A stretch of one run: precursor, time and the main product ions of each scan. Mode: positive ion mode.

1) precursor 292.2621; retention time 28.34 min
m/z 96.8781(2%);128.9536(16%);142.9007(2%);148.8345(2%);278.0268(2%);292.2614(100%).

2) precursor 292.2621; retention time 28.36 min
m/z 97.1302(25%);122.0646(18%);128.8722(21%);135.1373(24%);137.0552(32%);146.9531(20%);163.1374(18%);166.1309(25%);167.1844(31%);190.0845(28%);191.1158(13%);195.1731(20%);198.9921(15%);205.1182(73%);206.8435(50%);216.9229(19%);232.1005(21%);233.1451(60%);235.1350(67%);246.1786(15%);249.2369(36%);250.1431(14%);256.2443(26%);257.1515(37%);265.0589(24%);274.1842(84%);275.1722(100%);284.2420(36%).

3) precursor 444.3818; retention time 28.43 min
m/z 153.0072(13%);185.0123(8%);193.0866(14%);199.0871(7%);205.0988(8%);223.1443(20%);224.0986(12%);277.2169(8%);281.1583(9%);318.1691(29%);341.1359(10%);356.1616(11%);359.1400(31%);360.3132(9%);362.2780(7%);371.2872(16%);381.3126(30%);384.3317(28%);386.4550(29%);387.2644(15%);388.1957(34%);389.3125(11%);399.3931(33%);401.3085(11%);426.3769(27%);427.3214(100%);429.1955(33%);435.8610(8%).

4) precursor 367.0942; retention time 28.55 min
m/z 95.0550(6%);109.0229(11%);111.1425(4%);123.0472(9%);125.0432(6%);137.0615(8%);149.1001(3%);151.0907(19%);179.1451(5%);191.1758(6%);193.1372(7%);205.1538(5%);211.2112(4%);221.2482(5%);225.2120(6%);233.2553(12%);239.2047(5%);243.1927(3%);297.1894(4%);307.1797(8%);309.0029(54%);311.2543(6%);323.2560(4%);325.2387(4%);331.3422(28%);335.4120(4%);340.1331(16%);349.2312(100%).

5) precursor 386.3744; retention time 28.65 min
m/z 130.0708(11%);198.0815(11%);217.1041(11%);218.1214(18%);250.0421(14%);262.8686(11%);277.3138(10%);282.2635(16%);283.3372(11%);285.0444(15%);297.3326(16%);301.2796(16%);302.2282(10%);310.2200(15%);325.6606(29%);326.3305(19%);327.2529(15%);339.6846(11%);341.3781(49%);342.2616(16%);345.2649(17%);350.3392(15%);351.3976(12%);364.7625(11%);368.4526(100%);369.4296(70%);370.3120(15%);378.2508(28%).

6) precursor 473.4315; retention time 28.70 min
m/z 211.1495(9%);225.1770(13%);251.0770(12%);327.3409(12%);337.0842(10%);341.1655(11%);370.2740(9%);374.4434(10%);386.4342(27%);388.2578(17%);394.1495(16%);399.4457(14%);413.0592(15%);415.2740(28%);416.2266(15%);417.2898(80%);418.3186(13%);428.3028(20%);429.2158(11%);430.1187(11%);438.3301(10%);442.4383(9%);443.3038(9%);444.3188(9%);455.3759(93%);456.2910(100%);457.4402(11%);465.4065(22%).

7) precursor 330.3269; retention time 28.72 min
m/z 152.9037(6%);168.1040(7%);174.1530(6%);179.1987(6%);190.8593(7%);217.7913(7%);229.7667(7%);285.8332(7%);312.3184(17%);313.3013(100%).

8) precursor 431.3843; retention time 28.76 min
m/z 95.0846(4%);98.9840(57%);109.1012(4%);121.1017(3%);128.9536(5%);208.9532(14%);210.9487(6%);311.2945(100%);312.2981(79%);343.0161(7%);361.0232(5%);373.2894(3%);373.9656(3%).

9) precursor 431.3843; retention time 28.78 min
m/z 131.0638(4%);147.0588(3%);163.0569(10%);173.0627(23%);175.0962(7%);181.1001(8%);191.1739(5%);193.1082(8%);198.1277(13%);209.1035(11%);211.0959(5%);226.1269(9%);227.1027(13%);228.1610(57%);229.2517(3%);242.7293(3%);244.1067(100%);245.1118(5%);272.2170(6%);312.2945(9%);320.9250(7%);386.4141(3%);413.3723(4%).

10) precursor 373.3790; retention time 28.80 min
m/z 106.9160(12%);147.9191(7%);148.9807(9%);151.0784(7%);244.2038(9%);254.1302(7%);259.2318(9%);261.1941(6%);275.1778(7%);283.1368(19%);285.1257(36%);286.1557(8%);289.0287(14%);292.0854(7%);302.0049(7%);310.8637(16%);313.2925(21%);315.1870(33%);316.3308(6%);317.3248(7%);318.2547(6%);328.3386(88%);329.0829(8%);329.8383(11%);355.3413(100%);356.3705(38%);357.1600(48%);358.0220(20%).

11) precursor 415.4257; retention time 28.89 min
m/z 97.1362(4%);131.0371(13%);133.0337(9%);151.1638(11%);165.9421(6%);214.0750(5%);267.2940(27%);281.0462(6%);283.1425(5%);293.1829(5%);297.0286(12%);311.2942(5%);327.1891(16%);330.1251(14%);341.2916(9%);355.4108(31%);356.3018(5%);357.2680(8%);358.3181(5%);359.4112(14%);370.4221(12%);371.2880(7%);373.3571(7%);380.1839(6%);387.3742(9%);396.7569(5%);397.4151(100%);398.3647(39%).

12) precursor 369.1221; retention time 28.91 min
m/z 147.0656(18%);149.0448(100%);167.0555(19%);225.0434(4%);281.0512(51%);299.0616(44%);327.0768(3%);340.3573(15%);341.3607(5%).

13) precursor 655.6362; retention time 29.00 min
m/z 206.0750(10%);297.3271(9%);327.2653(9%);328.1194(9%);329.1086(10%);350.3550(12%);371.2995(8%);410.2135(12%);431.1841(14%);486.2656(10%);503.4690(9%);507.2491(9%);517.4996(8%);541.5423(16%);549.4233(12%);570.2215(10%);571.2137(13%);574.7074(13%);596.1900(9%);597.4809(38%);598.5766(17%);599.4476(42%);610.4325(19%);612.4318(13%);632.4869(11%);637.4961(54%);638.2799(100%);639.4108(16%).

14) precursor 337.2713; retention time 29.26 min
m/z 122.8700(9%);127.0428(4%);141.0903(5%);149.0562(6%);166.0581(3%);175.1557(4%);179.2005(5%);181.1624(3%);205.1909(4%);211.2625(4%);219.2276(4%);223.2691(3%);235.1547(10%);243.3025(3%);251.3106(4%);261.2702(6%);263.2759(3%);281.3444(7%);295.2069(9%);301.3142(17%);307.3019(80%);309.3228(3%);317.2390(3%);319.3120(100%);320.3286(4%).

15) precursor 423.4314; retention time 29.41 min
m/z 139.9894(100%);141.1797(8%);349.3814(10%);363.1297(5%);365.2140(4%);367.3085(10%);378.3643(8%);379.4548(5%);387.3583(8%);405.3357(49%);406.4302(6%);414.8202(5%);423.4374(55%).

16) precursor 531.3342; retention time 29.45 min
m/z 222.7787(5%);265.1279(6%);271.0717(5%);272.2125(5%);296.3307(4%);409.2724(5%);411.0309(6%);419.2379(4%);445.8746(11%);447.1633(6%);448.9940(6%);455.5060(6%);467.5205(9%);469.8059(4%);470.9666(24%);472.0865(28%);472.7547(7%);473.3617(14%);475.4163(100%);485.4843(6%);486.7928(10%);491.5676(4%);499.5472(8%);500.6653(7%);513.4507(78%);514.4348(13%);519.3100(12%);522.4949(8%).

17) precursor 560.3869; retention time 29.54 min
m/z 217.0015(14%);388.2355(13%);393.3958(14%);411.3910(12%);413.3906(42%);438.4399(15%);449.3688(12%);473.3877(25%);475.1927(28%);476.0804(17%);478.2579(24%);483.3066(13%);490.6980(14%);497.3476(13%);500.4539(18%);501.3602(31%);502.3763(44%);503.5789(15%);504.3788(13%);515.4316(49%);516.4476(17%);521.9492(21%);525.5370(18%);530.4469(14%);534.1623(26%);541.8403(13%);542.4809(76%);543.4193(100%).

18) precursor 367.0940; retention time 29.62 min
m/z 95.0342(4%);141.0513(3%);151.1702(6%);181.1517(5%);226.2378(5%);233.2874(5%);235.2786(5%);254.3086(7%);277.2847(6%);279.2244(7%);307.1701(9%);308.3313(11%);309.0978(100%);310.3174(4%);323.1872(3%);340.1073(45%);349.3457(64%);350.3219(4%).

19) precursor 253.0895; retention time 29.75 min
m/z 95.0231(8%);123.0818(4%);128.9084(7%);155.1368(5%);157.0577(5%);161.1620(4%);179.1338(9%);193.1456(10%);195.0867(31%);209.1640(11%);210.2541(5%);211.0600(18%);217.1336(17%);221.2599(7%);223.2263(4%);225.1318(5%);235.2066(100%).

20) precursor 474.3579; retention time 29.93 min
m/z 109.1015(4%);139.0751(3%);149.1327(4%);151.1481(4%);167.1430(4%);195.1381(100%);196.1416(67%);363.1696(4%);418.2256(4%);419.2255(11%).

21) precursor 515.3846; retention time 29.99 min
m/z 108.9634(5%);147.0533(5%);309.3579(4%);311.2105(7%);330.6821(5%);343.3581(10%);357.2352(6%);377.3527(11%);389.3949(13%);397.0805(8%);417.4214(7%);426.0157(4%);427.5245(8%);430.2439(10%);431.0355(7%);433.0669(6%);441.4702(10%);444.4863(4%);452.8243(7%);456.5496(21%);457.3384(12%);459.2956(15%);461.4833(5%);470.4269(6%);472.2263(14%);497.4840(100%);498.5699(21%);507.5996(16%).

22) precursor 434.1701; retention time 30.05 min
m/z 123.0759(4%);237.0500(41%);244.2914(4%);291.1399(3%);322.8124(7%);324.9849(5%);328.3809(4%);348.9992(7%);352.3325(4%);371.4175(4%);374.2987(5%);376.3270(4%);385.1138(100%);388.3030(5%);405.4417(5%);415.2986(3%);416.4415(18%);417.3152(46%).

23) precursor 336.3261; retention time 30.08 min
m/z 81.1152(6%);83.1034(19%);96.0984(13%);111.0885(18%);121.0446(6%);124.1659(9%);139.0597(6%);152.1748(13%);161.1311(6%);177.1726(5%);178.1460(21%);180.1866(12%);188.9378(7%);192.2293(11%);194.1829(16%);205.1088(7%);206.1320(34%);208.1971(15%);210.0917(17%);222.1291(11%);224.2776(11%);234.2442(20%);248.2379(16%);276.2100(6%);292.1144(5%);301.1369(7%);318.3703(100%);319.3550(21%).

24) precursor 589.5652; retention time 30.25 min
m/z 182.1882(8%);257.0202(6%);261.2829(11%);279.2432(9%);303.2201(7%);306.3223(100%);381.1585(9%);383.1609(7%);415.4310(9%);433.2685(9%);446.9900(6%);448.4559(10%);450.5185(8%);451.3096(12%);458.3633(14%);472.3304(8%);489.4152(13%);502.4804(43%);515.4045(7%);529.4437(12%);531.3305(25%);544.6068(12%);545.4833(10%);550.2346(10%);553.6706(7%);571.5307(41%);572.4600(18%);573.5604(35%).

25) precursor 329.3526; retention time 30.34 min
m/z 98.9840(100%);109.1218(8%);128.9535(15%);131.1388(8%);156.1753(10%);174.9930(11%);178.9960(7%);183.1235(7%);212.2406(10%);224.7399(7%);226.8878(14%);265.1468(8%);268.2677(9%);273.1123(38%);281.6883(7%);311.1638(13%).

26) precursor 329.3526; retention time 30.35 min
m/z 128.9462(6%);136.9863(7%);149.1044(14%);175.0851(18%);177.0486(12%);185.0814(7%);189.1385(5%);196.7985(5%);209.0721(5%);210.1082(5%);217.0666(10%);219.1035(5%);229.1582(5%);231.1605(8%);245.0419(8%);251.0482(42%);252.9747(100%);255.2661(9%);256.2542(8%);257.2829(9%);268.2758(11%);269.1033(8%);270.1651(10%);271.2945(8%);273.0932(40%);283.2982(8%);310.8027(21%);312.3025(22%).

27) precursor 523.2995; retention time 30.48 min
m/z 116.9954(13%);193.0379(11%);221.1394(11%);297.1902(4%);309.1967(12%);325.2147(44%);401.2604(100%);445.3621(4%);505.4711(5%).

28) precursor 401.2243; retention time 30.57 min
m/z 289.0991(1%);311.2945(16%);312.2979(5%);345.1616(23%);401.2238(100%).

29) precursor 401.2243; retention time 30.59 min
m/z 117.0104(5%);193.1620(4%);311.3004(69%);345.2103(100%);346.2497(11%);383.3545(14%);384.3185(4%);392.9557(4%).

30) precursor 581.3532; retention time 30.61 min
m/z 163.1244(16%);235.1387(11%);291.1295(10%);325.2844(10%);443.5380(14%);451.8066(13%);463.0230(9%);477.8379(45%);489.4978(12%);491.5172(11%);492.7508(11%);496.2132(26%);511.7043(9%);518.3549(22%);521.4235(22%);522.7108(19%);523.5338(19%);525.3767(59%);529.5956(57%);535.7182(25%);537.4552(14%);538.3043(13%);545.3333(9%);551.6157(16%);563.5324(100%);564.4427(49%);565.0944(32%);573.0515(47%).

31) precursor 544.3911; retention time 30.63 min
m/z 231.1950(11%);253.1953(7%);329.9717(6%);371.1643(7%);401.4476(9%);418.3685(7%);457.4913(14%);459.4264(10%);460.2756(11%);463.1523(11%);470.3857(10%);483.5358(8%);484.1894(20%);485.1981(13%);486.2071(26%);496.3827(16%);497.2669(24%);498.5016(8%);499.5153(16%);500.5158(9%);502.4222(8%);509.4955(24%);512.5412(10%);515.2970(18%);516.0022(10%);526.4088(100%);527.4916(100%);535.3228(12%).

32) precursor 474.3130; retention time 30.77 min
m/z 128.9534(7%);195.1383(34%);306.1258(14%);362.1882(100%);418.2535(24%).

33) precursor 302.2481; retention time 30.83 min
m/z 145.1673(4%);153.0923(11%);154.8359(4%);156.0168(7%);157.1770(12%);158.0163(10%);166.0692(5%);176.0380(8%);187.1570(6%);204.1096(7%);216.1828(4%);217.0972(5%);225.0890(36%);242.1501(11%);246.2697(5%);255.9510(12%);258.0042(4%);259.1006(8%);260.0540(15%);267.1331(15%);274.3040(4%);285.2804(100%).

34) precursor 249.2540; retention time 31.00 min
m/z 118.0396(35%);132.0532(100%);133.0922(6%);160.1400(4%);161.1168(4%);176.0859(23%);231.2206(7%);232.1354(6%).

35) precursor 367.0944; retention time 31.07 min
m/z 95.0398(6%);123.1109(7%);125.0778(3%);138.9786(8%);151.0756(5%);165.1337(4%);205.2041(5%);209.1874(3%);212.1869(8%);213.1471(4%);241.0443(4%);247.1897(4%);251.1706(3%);255.2172(4%);271.1772(3%);282.3454(8%);293.2464(7%);295.2977(4%);307.3194(8%);308.9958(86%);311.3034(5%);325.2531(6%);331.4037(16%);335.3663(3%);340.1600(35%);348.3427(12%);349.4286(100%).

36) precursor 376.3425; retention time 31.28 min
m/z 151.0370(15%);230.8201(4%);264.1891(4%);270.2194(7%);291.1380(5%);291.8701(9%);293.2120(7%);313.3689(3%);314.3717(6%);317.1800(5%);330.2668(5%);331.3840(6%);332.2121(7%);334.2876(5%);335.3570(4%);341.3567(4%);359.2999(100%).

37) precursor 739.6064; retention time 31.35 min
m/z 204.9999(23%);354.4111(41%);381.1493(54%);381.7625(33%);452.2910(25%);472.8997(63%);491.2819(21%);503.5883(19%);506.4615(18%);556.3249(23%);593.7413(30%);596.5305(39%);607.4592(28%);641.5110(81%);647.6547(17%);653.9031(27%);655.2324(33%);665.1870(33%);666.1493(68%);667.5407(31%);676.3088(19%);677.9269(36%);680.6680(65%);681.4542(45%);695.3917(39%);698.3642(20%);721.5573(85%);722.6180(100%).

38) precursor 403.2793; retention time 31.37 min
m/z 137.0186(23%);329.2426(100%);403.2794(12%).

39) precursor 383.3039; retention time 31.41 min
m/z 109.1106(8%);111.1258(9%);127.1193(7%);137.0781(11%);145.0270(5%);169.2136(7%);185.2372(5%);191.2414(7%);195.1298(13%);211.2532(8%);219.1724(7%);226.9962(5%);228.2640(6%);229.1101(6%);237.0427(7%);243.2459(6%);257.2926(12%);267.1608(11%);271.2801(5%);295.2605(9%);323.2491(27%);327.3892(24%);337.3783(5%);341.3961(7%);347.2933(8%);355.4037(24%);365.4229(100%);366.2491(10%).

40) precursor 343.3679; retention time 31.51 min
m/z 81.0648(17%);82.0997(7%);83.0853(12%);95.1304(21%);97.1031(15%);109.0239(15%);110.1208(13%);111.1077(17%);112.1161(9%);123.0958(15%);124.0963(8%);125.1429(9%);137.0948(11%);139.0198(7%);153.1656(6%);155.1255(5%);184.9294(6%);201.1677(6%);243.1994(8%);251.1321(12%);267.2761(22%);268.2241(22%);269.2944(59%);273.3251(8%);285.2761(12%);287.2833(100%);325.2884(45%);327.0781(7%).

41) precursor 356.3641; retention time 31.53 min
m/z 87.9827(4%);197.2547(5%);205.0958(4%);214.1041(4%);240.2423(4%);246.1649(6%);250.0814(8%);267.9513(10%);270.2064(8%);286.9884(3%);320.1465(6%);338.3272(100%);339.4152(16%).

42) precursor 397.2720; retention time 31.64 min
m/z 94.0674(8%);128.9540(13%);161.9482(9%);204.1832(12%);208.2171(10%);232.0252(8%);323.2257(100%);336.2296(9%);341.2362(35%);354.3734(50%);355.3777(13%).

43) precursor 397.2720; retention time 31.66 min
m/z 97.1201(5%);124.0840(4%);139.9945(4%);152.1986(6%);163.1196(6%);167.1213(5%);195.1880(13%);210.2645(4%);212.0879(6%);233.2734(6%);243.1848(7%);261.1328(4%);269.2140(4%);271.2267(6%);273.3126(4%);309.3458(4%);323.2636(100%);333.2773(4%);335.3625(14%);337.2993(23%);339.0639(9%);341.3571(10%);351.0285(4%);351.6883(4%);354.4073(11%);360.2083(4%);361.0206(5%);379.3585(67%).

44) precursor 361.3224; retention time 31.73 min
m/z 123.1288(13%);132.0566(19%);137.0572(10%);148.9787(14%);165.1099(17%);179.0251(8%);182.1485(7%);215.1519(13%);230.2726(21%);235.0771(15%);249.1969(12%);250.2679(7%);256.1116(8%);259.2226(12%);263.2180(14%);270.2585(10%);277.2735(10%);280.2869(8%);287.2696(12%);291.1949(9%);301.0338(14%);303.1184(8%);305.3529(17%);312.3248(11%);315.2682(7%);326.2830(7%);343.4060(100%);344.3098(45%).

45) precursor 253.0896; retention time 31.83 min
m/z 59.0737(15%);84.9484(7%);123.0322(17%);128.8572(11%);131.0690(3%);137.0980(10%);141.1512(6%);151.0380(14%);169.0117(7%);175.0654(15%);181.1685(3%);193.0878(6%);195.0604(27%);196.2086(6%);197.2511(20%);207.2429(10%);209.0988(5%);210.1463(7%);211.0812(39%);225.2742(14%);235.1986(100%);236.1227(11%).

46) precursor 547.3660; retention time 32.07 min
m/z 134.9572(12%);179.1295(22%);235.2166(15%);251.1946(20%);328.3947(11%);377.3455(17%);381.3840(10%);388.9532(9%);403.3693(13%);428.4681(20%);445.5325(18%);451.7158(16%);459.4591(22%);464.8481(11%);472.9479(10%);487.5190(63%);489.5370(42%);490.5551(10%);501.5481(20%);510.7434(10%);511.8174(17%);519.3770(18%);520.5095(10%);521.4177(17%);528.4769(10%);529.4791(100%);530.5123(64%);539.2894(16%).

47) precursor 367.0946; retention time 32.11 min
m/z 83.1041(5%);95.0918(5%);97.0993(4%);111.0470(5%);185.2134(4%);193.1336(4%);197.2199(5%);205.1349(3%);207.2546(7%);209.1363(11%);221.2735(5%);226.1898(7%);237.1658(6%);240.2865(8%);241.2954(7%);251.2958(4%);255.2665(5%);289.3404(4%);291.2945(5%);293.2741(4%);297.3661(5%);307.3526(11%);309.0167(100%);311.2631(9%);323.2647(6%);338.4057(6%);340.1118(26%);348.4157(6%).

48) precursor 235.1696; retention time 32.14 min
m/z 111.1384(4%);118.0816(100%);165.2012(9%);179.1745(18%);192.1967(6%);193.1710(9%);194.0312(4%);217.2783(38%).

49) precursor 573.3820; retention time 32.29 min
m/z 143.0165(11%);215.9970(12%);219.1035(11%);237.2047(11%);273.0902(8%);309.3714(11%);370.8356(12%);376.2719(8%);381.4348(12%);395.2065(11%);436.4337(11%);441.4185(8%);484.9648(21%);497.3463(21%);503.6981(8%);511.5905(7%);513.3674(43%);515.4315(35%);520.5292(7%);527.4937(12%);529.1999(20%);532.3328(19%);537.4865(8%);538.4778(12%);550.8891(22%);554.7073(67%);555.5684(100%);556.2803(46%).

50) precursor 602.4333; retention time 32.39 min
m/z 218.1844(32%);294.1093(15%);316.0428(14%);360.4340(14%);363.3157(20%);408.8625(39%);455.4495(38%);486.3947(22%);514.5246(20%);515.3708(78%);517.0786(47%);518.0208(24%);522.4437(24%);525.2177(16%);526.6461(34%);544.2838(30%);555.3973(50%);558.9807(23%);559.6821(23%);566.4088(20%);567.4050(18%);571.2181(21%);577.1105(21%);583.3311(24%);584.3806(100%);585.5480(66%);593.4723(17%);602.4260(29%).

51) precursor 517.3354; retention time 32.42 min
m/z 348.1433(7%);349.1466(8%);403.2021(8%);404.2061(58%);405.2094(100%);460.2688(22%);461.2718(89%);517.3342(24%).

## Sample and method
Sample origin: Homo sapiens
MS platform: LTQ Orbitrap Velos
Preparation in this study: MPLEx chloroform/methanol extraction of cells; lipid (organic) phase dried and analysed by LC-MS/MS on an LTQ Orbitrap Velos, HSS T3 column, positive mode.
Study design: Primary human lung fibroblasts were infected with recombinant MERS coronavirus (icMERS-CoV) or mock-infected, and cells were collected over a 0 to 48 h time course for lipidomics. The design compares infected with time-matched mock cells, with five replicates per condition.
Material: primary lung fibroblasts
Time: 12 h
Method: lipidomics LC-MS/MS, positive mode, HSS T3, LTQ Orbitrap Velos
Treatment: mock infection (no virus)
Project: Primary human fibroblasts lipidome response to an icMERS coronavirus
